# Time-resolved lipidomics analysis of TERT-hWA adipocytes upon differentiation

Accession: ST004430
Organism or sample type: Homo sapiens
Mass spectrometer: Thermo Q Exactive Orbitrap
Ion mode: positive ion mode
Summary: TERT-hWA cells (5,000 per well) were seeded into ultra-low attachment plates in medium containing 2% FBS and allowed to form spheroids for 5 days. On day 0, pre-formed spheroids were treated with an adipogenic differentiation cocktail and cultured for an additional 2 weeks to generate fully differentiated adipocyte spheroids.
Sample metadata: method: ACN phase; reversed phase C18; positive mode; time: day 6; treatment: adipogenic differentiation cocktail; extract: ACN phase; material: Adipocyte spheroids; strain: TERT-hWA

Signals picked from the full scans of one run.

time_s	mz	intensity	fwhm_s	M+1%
196	702.537	5.9e4	94	-
196	360.363	5.3e4	13	-
196	336.290	3.3e4	11	-
196	269.175	2.9e4	29	-
196	342.337	2.7e4	27	-
199	446.291	3.8e4	16	-
199	284.207	2.5e4	131	-
199	290.135	2.2e4	40	-
201	516.391	1.0e5	13	-
201	530.325	8.0e4	11	-
201	388.254	2.9e4	78	-
201	323.190	2.9e4	78	-
201	273.221	2.7e4	27	-
201	528.437	2.7e4	14	-
201	408.259	2.2e4	35	-
204	550.376	1.4e5	14	-
204	450.322	1.1e5	121	-
204	567.356	9.7e4	14	-
204	687.357	9.1e4	14	-
204	609.341	7.5e4	11	-
204	527.387	7.4e4	14	-
204	335.335	7.0e4	86	-
204	671.331	5.7e4	11	-
204	755.343	5.0e4	14	-
204	259.206	4.1e4	169	-
204	544.337	3.8e4	11	-
204	329.361	3.6e4	136	-
204	284.222	2.6e4	35	-
207	409.293	6.2e4	16	-
207	432.369	5.1e4	22	-
207	356.316	3.1e4	22	-
207	275.237	3.0e4	88	-
207	405.264	2.4e4	24	-
207	392.265	2.2e4	16	-
209	509.335	1.4e5	11	-
209	311.256	1.1e5	80	-
209	486.346	1.1e5	11	-
209	418.317	6.8e4	11	-
209	307.304	6.6e4	62	-
209	466.411	5.3e4	86	-
209	261.222	3.1e4	131	-
209	276.181	2.5e4	56	-
209	391.107	2.1e4	35	-
209	629.370	2.1e4	27	-
212	381.204	1.2e5	11	-
212	472.364	1.1e5	14	-
212	330.337	7.8e4	11	-
212	448.364	6.6e4	14	-
212	658.406	4.2e4	14	-
212	252.050	3.0e4	67	-
212	486.798	2.6e4	179	-
215	422.385	1.0e5	120	-
215	614.332	6.8e4	16	-
215	377.326	5.4e4	102	-
215	385.154	3.5e4	67	-
215	375.844	1.9e4	43	-
218	659.288	1.2e5	11	-
218	440.386	2.3e4	16	-
220	395.356	1.3e5	91	-
220	456.230	1.0e5	136	29
220	637.306	7.6e4	11	-
220	389.269	2.6e4	54	-
223	428.338	1.2e5	13	-
223	333.300	1.1e5	102	-
223	422.348	3.0e4	19	-
223	406.244	2.5e4	51	-
223	634.803	2.1e4	19	-
225	328.358	1.5e5	214	-
225	427.246	3.3e4	78	-
225	306.191	2.6e4	48	-
225	332.243	2.4e4	72	-
225	294.192	2.1e4	16	-
228	760.579	9.1e4	8	-
228	622.410	6.2e4	11	-
231	334.295	3.0e4	99	-
234	716.552	1.4e5	13	-
234	554.060	4.9e4	11	-
234	374.839	4.7e4	399	-
236	524.375	6.8e4	16	-
236	438.299	5.9e4	11	-
236	694.833	2.3e4	11	-
239	446.348	1.3e5	11	-
239	474.379	1.1e5	8	-
239	384.311	8.6e4	11	-
239	292.864	6.0e4	455	-
239	344.316	3.6e4	155	-
239	326.254	3.1e4	24	-
239	451.326	3.0e4	96	-
239	295.957	2.8e4	177	-
239	314.306	2.6e4	51	-
239	330.228	2.5e4	43	-
239	295.152	2.5e4	75	-
241	508.857	6.8e4	249	-
241	576.845	6.1e4	190	-
241	356.353	5.1e4	187	-
241	432.799	3.8e4	225	-
241	370.368	3.8e4	40	-
241	262.253	3.3e4	243	-
241	453.341	3.3e4	102	-
241	834.766	2.8e4	21	-
241	294.879	2.7e4	37	-
241	283.226	2.3e4	21	-
244	373.238	1.3e5	11	-
244	425.267	1.1e5	16	-
244	447.249	1.1e5	16	-
244	733.518	1.1e5	11	-
244	478.439	7.3e4	11	-
244	418.810	3.7e4	227	-
244	538.800	2.7e4	53	-
244	283.175	2.4e4	29	-
244	378.213	2.4e4	37	-
247	389.209	1.2e5	19	-
247	676.455	1.0e5	27	-
247	299.258	4.5e4	91	-
247	268.155	2.8e4	78	-
247	269.175	2.6e4	37	-
249	401.411	3.7e4	43	-
249	293.288	2.9e4	40	-
252	301.293	3.2e4	11	-
255	378.335	3.0e4	59	-
255	349.237	2.7e4	29	-
255	427.246	2.4e4	24	-
258	352.233	3.8e4	75	-
258	428.374	2.4e4	32	-
258	342.337	2.3e4	27	-
258	327.142	2.2e4	13	-
260	399.395	6.6e4	11	-
260	504.370	6.4e4	11	-
260	644.832	2.7e4	21	-
263	358.332	7.6e4	104	-
263	335.256	3.1e4	24	-
266	427.390	6.8e4	11	-
266	385.379	5.4e4	11	-
266	330.300	5.3e4	179	-
266	314.233	2.4e4	13	-
268	441.300	9.2e4	13	-
268	276.217	3.3e4	67	-
268	322.295	2.7e4	32	-
268	372.347	2.5e4	19	-
271	308.207	2.7e4	35	-
274	391.342	6.1e4	16	-
274	355.227	5.0e4	19	-
274	282.279	4.6e4	19	-
274	253.142	2.5e4	40	-
276	385.235	8.0e4	112	-
276	285.131	2.9e4	24	-
276	251.128	2.5e4	35	-
279	425.305	8.7e4	11	-
279	492.885	4.5e4	364	-
279	635.490	3.3e4	11	-
279	420.260	2.7e4	13	-
282	365.346	1.1e5	19	-
282	347.316	8.7e4	19	-
282	920.689	8.6e4	11	-
282	486.359	4.3e4	35	-
282	260.150	2.6e4	120	-
284	363.253	1.3e5	126	26
284	678.471	3.6e4	13	-
287	386.326	1.2e5	8	-
287	876.663	1.0e5	11	-
287	482.325	5.7e4	11	-
287	408.919	2.8e4	29	-
287	378.213	2.6e4	29	-
290	578.079	8.7e4	11	-
290	325.271	7.4e4	43	-
290	560.872	3.7e4	206	-
290	328.248	2.9e4	40	-
290	267.159	2.8e4	61	-
290	340.212	2.7e4	27	-
290	330.228	2.6e4	37	-
290	362.866	2.5e4	16	-
290	326.254	2.2e4	21	-
292	390.196	1.4e5	8	-
292	563.069	1.4e5	11	-
292	832.637	1.3e5	11	-
295	548.394	1.5e5	11	-
295	552.789	4.6e4	422	-
295	450.380	4.3e4	72	-
295	360.238	3.4e4	118	-
297	533.718	1.5e5	8	78
297	788.610	1.3e5	16	-
297	791.561	1.2e5	11	76
297	488.374	5.8e4	43	-
297	380.199	3.1e4	40	-
297	477.299	3.0e4	11	-
297	427.246	2.7e4	27	-
300	519.044	1.5e5	8	-
300	744.584	1.5e5	13	-
300	356.279	1.2e5	121	32
300	422.304	3.7e4	59	-
303	416.813	5.0e4	505	-
303	442.827	4.1e4	198	-
303	564.815	3.7e4	61	-
303	536.803	3.2e4	107	-
303	399.178	3.2e4	21	-
303	306.191	3.2e4	67	-
303	295.227	3.2e4	29	-
305	700.557	1.5e5	11	-
305	406.352	5.7e4	94	-
305	606.788	3.5e4	13	-
305	272.945	3.2e4	96	-
305	311.295	2.6e4	32	-
308	340.394	1.1e5	29	-
308	496.827	4.2e4	268	-
308	284.222	3.2e4	32	-
308	265.180	3.1e4	27	-
311	656.531	1.5e5	13	-
311	377.269	6.8e4	91	-
311	927.503	6.3e4	40	64
311	906.573	4.3e4	27	-
311	325.162	2.6e4	27	-
313	698.792	6.0e4	353	-
313	271.227	4.0e4	22	-
313	427.847	3.2e4	43	-
316	317.305	1.5e5	67	-
316	362.363	9.8e4	54	-
316	392.266	4.6e4	38	-
316	339.288	4.1e4	91	-
316	334.186	3.1e4	61	-
319	612.505	1.3e5	11	-
319	359.254	6.0e4	506	-
319	399.251	5.0e4	163	-
319	273.139	4.0e4	233	-
319	357.300	3.7e4	54	-
319	334.295	3.5e4	19	-
322	444.323	5.2e4	61	-
322	280.212	3.9e4	246	-
322	480.390	2.8e4	24	-
324	259.206	3.5e4	102	-
324	365.266	3.1e4	30	-
324	321.206	2.9e4	53	-
324	326.254	2.6e4	24	-
327	473.382	6.1e4	83	-
327	348.311	3.9e4	123	-
327	620.776	3.7e4	201	-
327	269.175	3.4e4	75	-
327	557.446	2.8e4	22	-
330	524.452	1.2e5	11	-
330	362.327	4.6e4	94	-
330	566.815	3.5e4	19	-
330	431.249	3.4e4	27	-
330	295.152	3.2e4	78	-
332	449.338	3.4e4	30	-
332	906.826	2.7e4	16	-
335	536.803	4.1e4	190	-
335	283.152	3.2e4	19	-
335	413.304	3.0e4	46	-
335	307.857	2.9e4	16	-
338	480.426	1.3e5	13	-
338	473.322	6.0e4	86	-
338	276.119	5.7e4	581	-
338	819.517	4.9e4	46	-
338	538.800	3.6e4	38	-
338	364.306	3.4e4	38	-
338	604.790	3.4e4	19	-
338	464.394	3.3e4	57	-
338	252.181	2.7e4	35	-
340	436.374	1.3e5	64	28
340	413.238	6.7e4	75	-
340	413.244	5.8e4	67	-
340	479.385	5.6e4	67	-
340	374.327	5.5e4	107	-
340	481.255	4.7e4	48	-
340	436.303	4.4e4	57	-
340	385.873	3.3e4	299	-
340	290.160	3.3e4	38	-
340	307.304	3.1e4	32	-
343	391.258	1.3e5	67	-
343	572.847	1.0e5	374	-
343	310.311	8.7e4	24	-
343	405.300	7.8e4	56	-
343	478.353	6.6e4	75	-
343	391.319	4.5e4	65	-
343	524.395	4.4e4	19	-
343	390.249	4.4e4	214	-
343	406.244	4.4e4	150	-
343	507.369	3.8e4	46	-
343	502.411	3.6e4	22	-
343	606.788	3.6e4	16	-
343	276.217	3.6e4	59	-
343	378.212	3.0e4	35	-
346	436.400	1.3e5	19	-
346	427.847	3.9e4	176	-
346	283.226	3.2e4	57	-
349	472.436	1.1e5	13	-
349	494.830	1.0e5	463	-
349	430.389	1.0e5	16	-
349	444.405	9.8e4	13	-
349	458.420	8.3e4	13	-
349	871.562	7.8e4	43	-
349	904.693	5.9e4	11	-
349	484.801	5.4e4	497	-
349	491.349	3.9e4	43	-
349	280.212	3.8e4	102	-
349	327.178	3.4e4	16	-
349	330.228	3.4e4	21	-
349	317.886	3.3e4	367	-
351	461.364	1.1e5	11	-
351	536.166	4.9e4	169	-
351	271.227	3.8e4	24	-
351	253.216	3.3e4	83	-
351	820.779	3.1e4	37	-
354	420.369	9.9e4	75	-
354	532.392	9.7e4	51	37
354	427.282	5.1e4	78	-
357	468.815	4.1e4	374	-
357	319.284	2.7e4	22	-
359	522.311	9.9e4	51	-
359	583.296	5.3e4	51	-
359	428.839	4.8e4	318	-
359	391.108	2.7e4	13	-
362	566.176	1.5e5	11	-
362	546.343	1.2e5	51	-
362	521.119	9.2e4	11	-
362	478.410	7.1e4	51	-
362	376.342	4.2e4	51	-
362	483.291	4.1e4	37	-
362	886.769	3.3e4	35	-
362	834.766	3.2e4	86	-
365	772.615	8.2e4	11	-
365	371.101	7.8e4	24	-
365	506.210	4.7e4	30	-
365	375.067	3.5e4	259	-
365	252.181	3.4e4	126	-
365	472.488	3.1e4	24	-
367	955.570	4.8e4	11	-
370	523.315	3.3e4	32	-
373	546.408	1.1e5	54	44
373	490.345	1.0e5	56	-
373	498.262	8.1e4	51	-
373	518.376	7.7e4	56	-
373	832.579	4.5e4	27	-
373	327.382	3.6e4	29	-
373	381.341	3.0e4	24	-
375	962.635	1.5e5	16	75
375	630.805	7.3e4	286	-
375	482.325	4.3e4	40	-
375	672.778	3.3e4	27	-
378	967.591	1.4e5	16	56
378	684.563	8.0e4	8	-
378	990.667	5.4e4	16	78
378	391.108	2.8e4	11	-
381	831.575	6.5e4	59	-
383	276.879	3.9e4	243	-
383	746.534	3.6e4	21	-
383	563.822	2.9e4	48	-
383	328.248	2.9e4	46	-
383	298.347	2.6e4	16	-
386	640.536	7.4e4	16	-
386	620.776	3.9e4	120	-
386	309.284	3.3e4	24	-
386	486.798	3.2e4	75	-
386	350.822	3.1e4	75	-
386	307.857	2.7e4	24	-
386	294.866	2.5e4	24	-
389	886.769	3.1e4	40	-
391	531.311	1.5e5	8	-
391	766.779	4.6e4	305	-
391	752.791	4.5e4	163	-
391	290.233	2.4e4	16	-
394	596.510	9.0e4	11	-
394	337.235	3.3e4	56	-
397	470.364	1.5e5	43	32
397	425.306	1.2e5	46	30
397	450.338	1.1e5	11	-
397	606.788	3.6e4	75	-
397	453.861	3.4e4	43	-
397	576.845	3.4e4	46	-
397	392.266	2.8e4	32	-
402	552.484	9.3e4	16	-
402	330.264	3.1e4	32	-
402	368.872	2.9e4	51	-
405	352.248	2.8e4	22	-
405	265.180	2.8e4	21	-
408	504.859	1.4e5	415	-
408	356.353	2.9e4	19	-
410	508.458	9.3e4	16	-
410	320.244	3.1e4	67	-
410	308.207	2.7e4	40	-
413	326.342	1.0e5	56	-
416	471.288	1.3e5	40	35
416	470.812	4.0e4	299	-
418	325.162	3.7e4	56	-
418	604.791	3.2e4	144	-
421	488.395	1.5e5	35	28
421	426.842	1.2e5	498	-
421	464.432	7.9e4	21	-
421	360.851	5.3e4	489	-
421	286.274	3.5e4	152	-
421	332.243	3.3e4	67	-
421	340.212	3.0e4	69	-
421	407.334	3.0e4	51	-
421	330.170	2.6e4	19	-
421	288.254	2.5e4	13	-
424	516.427	1.5e5	32	30
424	493.351	1.4e5	29	24
424	562.818	8.5e4	433	-
424	336.238	3.7e4	195	-
424	348.238	3.7e4	236	-
424	302.233	3.5e4	238	-
